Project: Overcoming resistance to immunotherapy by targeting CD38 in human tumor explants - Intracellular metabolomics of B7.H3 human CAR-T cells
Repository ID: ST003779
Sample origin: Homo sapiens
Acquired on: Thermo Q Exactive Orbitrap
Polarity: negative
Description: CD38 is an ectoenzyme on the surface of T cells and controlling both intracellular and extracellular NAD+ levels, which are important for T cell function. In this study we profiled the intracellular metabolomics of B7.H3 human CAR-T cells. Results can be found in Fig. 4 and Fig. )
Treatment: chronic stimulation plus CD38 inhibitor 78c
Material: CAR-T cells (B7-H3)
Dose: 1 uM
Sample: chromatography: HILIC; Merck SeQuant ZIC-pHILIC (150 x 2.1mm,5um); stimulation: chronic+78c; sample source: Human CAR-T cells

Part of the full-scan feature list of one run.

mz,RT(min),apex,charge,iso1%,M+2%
162.067,2.20,1.6e6,-,-,-
267.098,2.20,1.6e6,1,15,-
130.041,2.20,1.6e6,-,-,-
136.059,2.22,7.4e6,-,-,-
407.076,2.28,1.9e6,-,-,-
135.056,2.30,1.0e8,1,8,-
121.040,2.30,4.9e6,1,7,-
150.043,2.34,2.0e6,1,9,-
151.051,2.35,2.0e7,1,8,-
149.035,2.35,3.6e6,-,-,-
253.046,2.35,3.3e6,1,12,-
237.051,2.37,1.0e7,-,-,-
107.061,2.37,2.4e6,1,6,-
491.105,2.41,1.9e6,1,24,-
475.110,2.43,4.1e6,-,-,-
107.061,2.43,2.3e6,-,-,-
112.985,2.43,1.6e6,-,-,-
199.007,2.45,1.7e6,1,10,6
116.907,2.51,1.5e6,-,-,-
118.904,2.51,1.5e6,-,-,-
171.012,2.57,2.6e6,1,8,5
94.980,2.59,1.8e7,-,-,-
91.022,2.61,3.6e6,-,-,-
144.030,2.70,1.7e6,-,-,-
129.019,2.70,1.5e6,1,7,-
107.036,2.78,3.5e6,1,5,-
106.041,2.78,3.2e6,1,4,5
132.056,2.78,1.8e6,-,-,-
145.052,2.78,1.6e6,-,-,-
94.980,2.84,1.8e7,-,-,-
139.007,2.84,2.0e6,1,4,6
181.062,2.84,1.9e6,1,8,-
211.072,2.86,2.5e6,1,10,-
144.030,2.86,2.2e6,1,6,-
128.035,2.90,2.4e6,1,6,-
100.040,2.96,2.6e6,1,5,-
132.056,2.96,1.9e6,-,-,-
123.056,2.96,1.6e6,1,7,-
209.056,2.98,2.4e6,-,-,-
227.019,3.01,3.0e6,1,10,-
